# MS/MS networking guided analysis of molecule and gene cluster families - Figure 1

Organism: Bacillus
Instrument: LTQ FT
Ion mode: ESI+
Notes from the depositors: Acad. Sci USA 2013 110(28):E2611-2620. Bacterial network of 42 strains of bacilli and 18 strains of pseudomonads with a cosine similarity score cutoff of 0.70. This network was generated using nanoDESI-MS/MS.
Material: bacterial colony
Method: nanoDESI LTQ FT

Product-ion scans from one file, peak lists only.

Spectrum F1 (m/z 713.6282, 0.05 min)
<pre>
505.2477: 20
506.1641: 26
527.3752: 51
542.9975: 35
565.2865: 26
566.2304: 28
668.2915: 44
694.2864: 100
695.3188: 80
696.2598: 22
</pre>

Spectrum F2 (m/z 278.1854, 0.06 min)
<pre>
140.1823: 26
186.1672: 10
187.0818: 20
203.0810: 10
232.0519: 10
233.0318: 13
259.1431: 64
260.1894: 100
261.2792: 23
271.8987: 11
</pre>

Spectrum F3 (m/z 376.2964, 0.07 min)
<pre>
207.1301: 18
223.1574: 20
230.0128: 100
248.1150: 31
258.2452: 21
285.2665: 21
357.2860: 70
358.3267: 87
359.1129: 76
360.1574: 28
</pre>

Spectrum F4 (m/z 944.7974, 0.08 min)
<pre>
648.9962: 95
673.4906: 40
759.0693: 35
798.1658: 36
826.8440: 55
860.9854: 51
925.2411: 33
926.2317: 72
927.2632: 100
927.9403: 49
</pre>

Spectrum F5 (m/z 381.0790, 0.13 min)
<pre>
156.0944: 31
202.1396: 48
262.0338: 35
264.1747: 36
362.0870: 73
363.2549: 100
364.1456: 37
371.1320: 72
371.9492: 58
373.0530: 36
</pre>

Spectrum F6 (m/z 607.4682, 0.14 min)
<pre>
224.1277: 31
399.1213: 17
415.0281: 35
416.0770: 17
421.1426: 78
437.1089: 78
453.1232: 21
588.1615: 100
589.1608: 78
590.1918: 49
</pre>

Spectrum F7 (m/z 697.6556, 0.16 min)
<pre>
490.2746: 27
527.3407: 100
549.3253: 22
550.1953: 80
607.1803: 26
636.1530: 34
637.1633: 37
678.3004: 58
679.2578: 64
680.3921: 43
</pre>

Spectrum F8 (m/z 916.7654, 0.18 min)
<pre>
405.2748: 3
645.4589: 100
646.4651: 33
647.5269: 13
661.4843: 4
673.4406: 41
674.4359: 20
675.5513: 6
897.5139: 4
898.4756: 3
</pre>

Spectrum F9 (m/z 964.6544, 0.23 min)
<pre>
294.1968: 7
342.1409: 10
360.2581: 58
378.3181: 38
396.3063: 100
620.9640: 7
622.2309: 10
817.4945: 7
945.5398: 11
946.6860: 8
</pre>

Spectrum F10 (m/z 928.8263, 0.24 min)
<pre>
645.4813: 40
659.4429: 36
673.3678: 31
687.3064: 27
883.5475: 43
896.2510: 34
909.7911: 37
911.0299: 100
911.8787: 30
912.5065: 30
</pre>

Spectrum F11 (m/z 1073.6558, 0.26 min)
<pre>
731.5644: 6
757.5261: 22
829.4908: 100
830.5726: 13
960.6246: 33
961.6838: 8
1001.7133: 10
1045.6688: 6
1055.6908: 9
1056.6603: 14
</pre>

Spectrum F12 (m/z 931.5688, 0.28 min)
<pre>
645.5425: 24
659.4915: 35
661.3002: 100
673.5737: 20
689.4236: 26
912.0548: 14
912.8938: 30
913.8557: 16
916.1576: 15
922.2952: 17
</pre>
